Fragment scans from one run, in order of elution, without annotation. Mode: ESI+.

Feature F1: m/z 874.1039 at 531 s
```text
157.104[2]
874.102[100]
```

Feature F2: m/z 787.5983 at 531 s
```text
148.005[7]
187.037[100]
188.041[10]
205.049[3]
486.263[6]
488.277[10]
489.292[3]
623.553[9]
624.557[7]
784.189[4]
785.204[2]
785.591[8]
787.600[49]
```

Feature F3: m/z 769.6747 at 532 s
```text
164.984[12]
167.071[14]
179.001[28]
180.001[7]
180.981[7]
194.995[21]
195.995[7]
197.011[14]
198.989[8]
210.990[7]
213.005[12]
214.985[7]
229.001[11]
249.082[4]
268.091[5]
281.107[6]
341.285[5]
435.275[8]
449.296[5]
466.297[10]
467.299[8]
769.674[100]
```

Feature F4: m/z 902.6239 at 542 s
```text
117.091[3]
734.543[2]
902.622[100]
```

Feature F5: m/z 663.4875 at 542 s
```text
264.268[8]
266.284[6]
278.248[17]
278.283[32]
279.248[4]
279.300[3]
296.293[6]
421.267[14]
439.204[5]
495.267[11]
551.332[8]
552.330[6]
576.456[10]
577.461[6]
607.383[4]
645.483[5]
646.646[4]
660.471[3]
660.568[22]
661.485[4]
661.576[14]
663.491[100]
```

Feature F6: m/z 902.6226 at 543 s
```text
734.535[39]
735.538[17]
736.544[8]
902.623[100]
```

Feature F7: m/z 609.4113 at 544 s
```text
268.303[9]
283.272[7]
310.316[5]
355.069[8]
606.618[6]
607.362[5]
607.424[5]
607.523[5]
607.608[6]
609.412[100]
```

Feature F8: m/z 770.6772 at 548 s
```text
164.987[18]
167.070[14]
179.001[64]
180.980[19]
181.982[7]
182.992[7]
194.997[28]
197.011[23]
198.015[6]
198.990[14]
210.993[12]
213.007[15]
214.009[7]
214.986[17]
229.003[17]
263.092[7]
267.089[7]
281.104[10]
435.280[21]
436.282[6]
449.293[8]
770.678[100]
```

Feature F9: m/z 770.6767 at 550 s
```text
164.987[19]
166.983[6]
167.070[18]
179.002[55]
180.000[11]
180.980[16]
194.996[35]
195.996[6]
196.977[11]
197.011[19]
198.991[10]
210.991[10]
213.007[23]
214.985[9]
229.002[22]
247.011[6]
263.095[8]
267.090[8]
281.108[10]
435.275[16]
449.292[7]
770.676[100]
```

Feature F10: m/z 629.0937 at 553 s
```text
167.067[3]
193.084[3]
203.182[3]
225.059[3]
235.133[3]
626.487[3]
627.301[4]
627.441[3]
627.515[3]
629.094[100]
```

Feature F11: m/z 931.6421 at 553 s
```text
930.639[5]
931.642[100]
```

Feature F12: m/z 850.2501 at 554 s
```text
223.064[21]
266.997[7]
281.051[18]
282.052[6]
285.011[12]
297.083[9]
299.062[20]
300.059[7]
341.019[14]
355.071[100]
356.072[36]
357.068[13]
359.028[22]
360.031[7]
361.027[5]
371.101[30]
372.103[9]
373.095[7]
415.036[5]
429.089[23]
430.089[8]
445.121[9]
```
